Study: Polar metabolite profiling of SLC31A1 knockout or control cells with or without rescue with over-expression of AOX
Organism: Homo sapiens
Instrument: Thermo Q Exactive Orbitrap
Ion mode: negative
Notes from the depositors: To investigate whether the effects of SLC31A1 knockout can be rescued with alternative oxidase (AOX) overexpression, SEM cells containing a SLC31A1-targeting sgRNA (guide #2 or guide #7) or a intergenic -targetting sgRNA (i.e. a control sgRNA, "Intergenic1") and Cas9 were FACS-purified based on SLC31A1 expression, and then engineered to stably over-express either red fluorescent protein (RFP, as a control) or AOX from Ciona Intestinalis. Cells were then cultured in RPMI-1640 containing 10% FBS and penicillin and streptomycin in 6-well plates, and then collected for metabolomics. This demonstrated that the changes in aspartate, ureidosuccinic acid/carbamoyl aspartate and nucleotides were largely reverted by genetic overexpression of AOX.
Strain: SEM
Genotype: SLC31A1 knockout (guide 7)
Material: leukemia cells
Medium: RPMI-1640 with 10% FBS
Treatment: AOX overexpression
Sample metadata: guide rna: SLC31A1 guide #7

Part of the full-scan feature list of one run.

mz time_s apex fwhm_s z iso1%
161.036 574 1.2e5 66 - -
154.994 574 1.1e5 19 - -
862.160 574 1.1e5 6 - -
387.067 574 1.1e5 18 - -
197.057 574 1.0e5 12 - -
127.040 574 1.0e5 6 - -
159.066 574 9.5e4 16 - -
241.036 574 8.6e4 7 - -
164.036 574 7.9e4 7 - -
306.056 576 4.1e5 16 - -
280.036 576 1.0e5 10 - -
319.080 576 3.4e5 23 - -
72.993 576 3.2e5 21 - -
76.012 576 2.9e5 12 - -
95.962 576 1.9e5 13 - -
213.002 576 1.7e5 16 - -
306.066 576 1.1e5 10 - -
193.062 576 9.4e4 6 - -
307.065 577 9.5e5 12 - -
251.024 577 3.3e5 12 - -
331.049 577 2.9e5 9 - -
189.041 577 2.2e5 24 - -
432.082 577 1.6e5 21 - -
197.996 577 1.6e5 7 - -
156.001 577 1.4e5 15 - -
505.052 579 1.6e6 12 - -
319.031 579 1.2e6 15 1 15
249.062 579 5.2e5 21 - -
507.062 579 3.1e5 12 - -
393.068 579 2.8e5 23 - -
503.133 579 8.7e4 13 - -
127.004 579 1.7e6 6 - -
267.072 579 7.4e5 13 - -
431.077 579 5.6e5 19 - -
477.070 579 2.8e5 19 1 18
433.082 579 2.4e5 22 - -
566.115 579 2.1e5 15 - -
153.990 579 1.7e5 9 - -
525.037 579 1.6e5 10 1 16
300.050 579 1.5e5 13 - -
120.999 579 1.4e5 45 - -
142.051 579 1.2e5 12 - -
476.071 579 1.0e5 24 - -
469.085 579 9.9e4 19 1 19
439.111 579 9.3e4 21 - -
246.063 579 9.2e4 13 - -
160.041 579 8.4e4 6 - -
115.004 580 1.7e6 15 - -
119.035 580 6.5e5 68 - -
171.139 580 1.8e5 148 - -
211.002 580 1.6e5 6 - -
292.087 580 9.4e4 12 - -
179.056 580 8.5e4 6 - -
495.080 582 2.5e5 13 - -
193.036 582 1.2e6 15 - -
475.067 582 4.0e5 17 - -
274.057 582 3.9e5 16 - -
221.031 582 2.7e5 11 - -
675.074 582 2.4e5 9 - -
247.094 582 2.2e5 16 - -
201.982 582 1.9e5 73 - -
487.095 582 1.9e5 16 - -
121.041 582 1.4e5 22 - -
546.100 582 1.3e5 10 1 22
318.047 582 1.2e5 21 - -
354.074 582 1.1e5 9 - -
371.047 582 9.2e4 7 - -
343.021 583 3.1e5 7 - -
117.019 583 1.5e6 49 - -
229.012 583 2.1e5 10 - -
364.038 583 1.9e5 10 - -
336.106 583 1.4e5 34 - -
156.996 583 1.1e5 21 - -
144.031 583 9.9e4 19 - -
676.077 583 9.0e4 7 - -
275.041 585 1.4e6 28 - -
381.046 585 1.2e6 15 1 12
219.051 585 7.5e5 15 - -
189.052 585 4.0e5 36 - -
359.063 585 3.8e5 18 - -
353.073 585 2.4e5 10 - -
337.078 585 2.1e5 13 - -
197.977 585 1.8e5 9 - -
207.051 585 1.6e5 27 - -
529.085 585 1.5e5 18 - -
143.072 585 1.3e5 52 - -
405.086 585 1.0e5 10 - -
523.073 585 9.8e4 19 - -
350.036 585 8.8e4 12 - -
439.053 585 8.7e4 12 - -
317.051 585 7.8e4 9 - -
301.069 586 1.9e5 13 - -
382.081 586 8.5e4 18 - -
395.084 586 3.3e5 19 - -
248.078 586 1.3e5 13 - -
191.090 586 7.8e4 10 - -
133.014 588 4.3e5 18 - -
88.012 588 2.9e5 21 - -
423.040 588 2.3e5 12 - -
598.038 588 1.6e5 10 - -
146.025 588 1.5e5 78 - -
351.058 588 1.3e5 4 - -
174.963 588 1.2e5 9 - -
930.089 588 1.1e5 9 - -
121.041 588 1.1e5 6 - -
511.074 588 1.0e5 24 - -
108.000 588 9.0e4 6 - -
94.030 588 8.6e4 6 - -
457.057 588 8.6e4 18 - -
343.030 588 8.5e4 12 - -
365.038 588 8.2e4 9 - -
339.058 589 1.7e6 15 1 14
228.052 589 5.2e5 16 1 13
71.014 589 8.0e5 7 - -
78.959 589 6.1e5 15 - -
134.047 589 5.4e5 25 - -
390.037 589 4.4e5 15 - -
131.024 589 2.5e5 16 - -
166.044 589 2.0e5 28 - -
276.045 589 1.8e5 26 - -
100.012 589 1.8e5 22 - -
466.003 589 1.8e5 12 1 18
584.125 589 1.5e5 20 1 22
640.033 589 1.4e5 12 - -
150.002 589 1.2e5 18 - -
116.983 589 9.7e4 18 - -
123.999 591 1.6e6 25 1 8
127.004 591 1.3e6 18 - -
346.057 591 1.1e6 15 - -
193.024 591 5.0e5 21 - -
853.059 591 4.7e5 12 1 26
73.029 591 3.6e5 25 - -
112.012 591 3.4e5 30 - -
130.999 591 3.3e5 19 - -
152.981 591 3.2e5 22 - -
447.991 591 2.8e5 16 1 35
118.023 591 2.5e5 13 - -
331.032 591 1.6e5 12 - -
578.961 591 1.6e5 24 - -
421.073 591 1.4e5 9 - -
187.025 591 1.2e5 13 - -
158.925 591 1.2e5 7 - -
381.544 591 1.1e5 7 - -
423.115 591 1.1e5 30 - -
102.020 591 1.0e5 19 - -
185.112 591 9.9e4 42 - -
157.051 591 9.8e4 10 - -
273.025 591 8.1e4 4 - -
391.033 592 1.6e6 15 1 11
408.048 592 8.8e5 15 - -
365.055 592 6.6e5 7 1 11
347.043 592 5.7e5 7 1 15
425.004 592 2.7e5 7 - -
443.014 592 2.4e5 9 1 27
364.058 592 1.5e5 7 - -
368.010 592 1.2e5 14 - -
303.054 592 1.0e5 9 - -
245.972 592 8.3e5 12 1 7
149.034 592 4.5e5 16 - -
177.041 592 3.5e5 15 - -
110.025 592 3.1e5 152 - -
329.052 592 1.3e5 18 - -
217.016 592 1.2e5 13 - -
128.007 592 1.1e5 18 - -
271.105 592 1.0e5 9 - -
405.029 592 9.9e4 28 - -
102.028 592 9.5e4 13 - -
324.033 592 9.3e4 9 - -
515.056 592 9.3e4 10 - -
174.013 592 9.1e4 10 - -
266.060 592 8.9e4 9 - -
486.077 592 8.0e4 9 - -
380.052 593 9.6e4 15 - -
294.050 594 6.9e5 12 - -
323.029 594 5.9e5 12 - -
290.968 594 2.7e5 12 - -
313.045 594 1.8e5 6 - -
171.067 594 1.4e5 9 - -
103.040 594 1.2e5 10 - -
147.078 594 1.2e5 10 - -
321.066 594 1.2e5 18 - -
129.092 594 8.1e4 10 - -
512.089 595 8.4e4 16 - -
83.014 595 1.1e6 28 - -
302.534 595 5.6e5 12 - -
347.061 595 1.4e5 16 - -
481.039 595 1.3e5 13 - -
448.005 595 1.2e5 10 - -
433.062 595 1.2e5 13 - -
454.573 595 8.8e4 10 - -
320.063 596 6.0e5 36 - -
441.050 596 1.1e5 15 - -
258.039 596 8.7e4 10 - -
453.089 597 5.5e5 70 1 22
147.024 597 2.9e5 19 - -
318.095 597 2.4e5 13 - -
211.035 597 1.8e5 18 - -
249.026 597 1.6e5 18 - -
230.067 597 1.6e5 11 - -
153.990 597 1.5e5 18 - -
353.054 597 1.3e5 16 - -
86.025 597 1.2e5 36 - -
167.035 597 8.1e4 7 - -
440.999 598 1.7e5 6 1 26
362.042 598 1.4e5 6 - -
559.098 598 1.1e5 13 - -
231.051 598 1.7e6 10 1 9
424.043 598 5.8e5 6 - -
399.042 598 4.9e5 12 - -
406.032 598 4.3e5 9 - -
417.053 598 4.1e5 12 - -
197.977 598 1.7e5 6 - -
395.027 598 1.3e5 18 - -
408.031 600 2.5e5 10 - -
151.051 600 1.9e5 18 - -
755.081 600 1.7e5 12 - -
613.144 600 1.6e5 11 1 44
189.021 600 1.2e5 21 - -
152.036 600 1.1e5 29 - -
656.028 600 1.1e5 17 - -
377.035 600 1.0e5 9 - -
421.025 600 1.0e5 18 - -
377.016 600 1.0e5 7 - -
400.046 600 9.8e4 6 - -
163.051 600 9.6e4 10 - -
253.050 600 9.4e4 10 - -
549.094 601 1.3e5 15 - -
129.031 601 1.3e5 42 - -
143.035 601 1.0e5 36 - -
140.983 601 1.0e5 9 - -
207.004 601 1.0e5 6 - -
127.040 601 8.6e4 19 - -
90.028 601 8.6e4 26 - -
142.051 601 7.9e4 11 - -
343.078 602 9.9e4 25 - -
201.004 603 9.2e5 20 - -
634.048 603 3.9e5 12 - -
121.041 603 1.4e5 45 - -
157.087 603 1.2e5 45 - -
102.028 603 1.1e5 11 - -
156.001 603 1.1e5 33 - -
181.062 603 1.0e5 13 - -
147.019 603 9.4e4 9 - -
598.104 604 1.3e5 10 1 38
456.993 604 9.2e4 14 1 20
422.027 604 1.4e6 12 - -
427.054 604 6.7e5 3 - -
228.997 604 5.9e5 15 1 8
381.049 604 4.4e5 3 - -
342.077 604 4.3e5 26 - -
76.012 604 3.3e5 17 - -
257.982 604 2.6e5 3 - -
175.033 604 2.4e5 8 - -
251.041 604 2.1e5 27 - -
438.983 604 1.6e5 12 1 14
197.977 604 1.4e5 6 - -
154.003 604 1.4e5 12 - -
479.085 604 1.3e5 27 1 11
77.013 604 1.3e5 14 - -
438.023 604 1.1e5 12 - -
193.062 604 1.1e5 7 - -
150.002 604 1.0e5 21 - -
241.036 604 1.0e5 6 - -
129.092 604 1.0e5 24 - -
169.008 604 9.8e4 15 - -
459.002 604 9.7e4 15 - -
635.051 604 9.2e4 12 - -
336.078 604 7.9e4 12 - -
263.089 606 5.2e5 12 - -
335.074 606 4.8e5 17 - -
209.019 606 3.3e5 17 - -
118.999 606 2.8e5 17 - -
289.069 606 9.7e4 8 - -
452.994 606 9.6e4 11 - -
156.996 606 8.4e4 18 - -
123.999 607 1.4e6 5 - -
437.020 607 7.1e5 12 - -
197.995 607 1.9e5 33 - -
171.067 607 9.7e4 20 - -
118.051 607 9.3e4 9 - -
197.977 609 1.3e5 6 - -
593.101 609 1.2e5 22 - -
164.035 609 8.5e4 29 - -
455.086 610 8.2e4 12 - -
347.041 610 5.7e5 12 - -
399.058 610 1.3e5 18 - -
246.062 610 1.2e5 9 - -
555.065 610 1.2e5 12 - -
387.058 612 1.1e5 54 - -
108.000 612 7.9e4 17 - -
184.026 612 7.8e4 8 - -
348.044 613 8.3e4 11 - -
262.057 613 1.5e5 13 - -
232.046 613 1.3e5 12 - -
287.041 614 7.8e4 19 - -
431.084 615 4.0e5 23 - -
205.036 615 1.3e5 23 - -
140.035 615 9.1e4 26 - -
310.989 615 8.8e4 18 - -
337.042 616 6.3e5 15 1 13
407.009 616 1.5e5 11 - -
103.004 616 9.0e5 15 - -
86.025 616 5.0e5 14 - -
302.052 616 2.5e5 44 - -
198.986 616 2.5e5 36 - -
369.032 616 1.3e5 12 - -
294.084 616 1.2e5 42 - -
129.039 616 1.2e5 20 - -
411.079 616 1.1e5 15 - -
166.055 616 9.7e4 32 - -
284.042 616 8.5e4 23 - -
387.042 616 8.4e4 12 - -
172.025 618 5.5e5 14 - -
385.027 618 2.6e5 11 1 15
229.012 618 1.4e5 11 - -
84.009 618 1.0e5 33 - -
175.017 618 8.7e4 9 - -
395.017 618 8.0e4 9 - -
407.084 619 6.5e5 31 1 17
376.021 619 1.2e5 15 - -
363.002 619 1.5e6 11 1 13
395.029 619 6.4e5 15 - -
362.006 619 3.8e5 11 - -
459.079 619 2.2e5 11 - -
171.997 619 1.8e5 12 - -
350.037 619 1.3e5 9 - -
337.090 619 1.1e5 19 - -
527.070 619 1.0e5 18 - -
114.056 619 9.0e4 29 - -
432.087 619 8.9e4 24 - -
304.992 619 8.6e4 9 - -
197.977 621 1.7e5 14 - -
154.003 621 1.5e5 9 - -
178.008 621 1.2e5 15 - -
463.074 622 1.6e5 14 1 16
261.949 622 8.1e5 17 - -
319.012 622 8.1e5 9 1 12
100.040 622 3.6e5 241 - -
322.045 622 2.6e5 8 - -
318.016 622 2.4e5 9 - -
187.025 622 2.3e5 24 - -
275.022 622 2.2e5 9 - -
355.016 622 1.7e5 10 - -
114.020 622 1.3e5 56 - -
349.041 622 1.0e5 6 - -
329.052 622 9.7e4 15 - -
396.032 622 9.4e4 15 - -
365.017 622 8.6e4 12 - -
247.027 622 8.6e4 9 - -
261.110 622 8.2e4 6 - -
144.030 622 8.0e4 9 - -
279.073 624 9.0e4 21 - -
273.073 624 7.8e5 11 - -
461.058 624 7.6e5 12 - -
333.060 624 6.7e5 11 - -
295.068 624 6.7e5 17 - -
78.959 624 6.4e5 15 - -
243.063 624 2.8e5 13 - -
356.063 624 1.4e5 10 - -
194.947 624 1.2e5 12 - -
312.061 624 1.2e5 6 - -
271.046 624 9.3e4 16 - -
231.015 624 8.0e4 12 - -
259.023 625 2.5e5 12 - -
257.982 625 4.4e5 3 - -
381.049 625 2.8e5 7 - -
133.009 625 1.8e5 9 - -
112.999 625 1.4e5 127 - -
176.936 625 1.2e5 11 - -
112.004 625 9.0e4 35 - -
133.055 625 8.7e4 9 - -
367.070 625 8.0e4 6 - -
88.988 627 9.1e5 33 - -
345.059 627 5.6e5 12 - -
391.033 627 5.2e5 3 - -
361.022 627 5.0e5 5 - -
367.053 627 4.5e5 18 - -
309.047 627 2.8e5 13 - -
259.046 627 2.3e5 15 - -
462.061 627 1.6e5 11 - -
305.033 627 1.6e5 9 - -
175.033 627 1.4e5 21 - -
390.037 627 1.3e5 3 - -
317.033 627 1.3e5 4 - -
389.074 627 1.2e5 27 - -
296.071 627 1.0e5 11 - -
509.060 627 1.0e5 16 - -
360.026 627 1.0e5 5 - -
351.058 627 8.7e4 6 - -
174.013 627 8.5e4 11 - -
274.077 627 8.5e4 15 - -
303.036 628 8.2e5 14 - -
507.044 628 2.1e5 5 - -
235.046 628 1.8e5 21 - -
333.028 628 1.5e5 11 - -
365.054 628 1.2e5 6 - -
161.046 628 1.0e6 14 - -
380.065 628 9.3e5 26 - -
348.026 628 4.5e5 12 - -
537.054 628 3.7e5 6 1 23
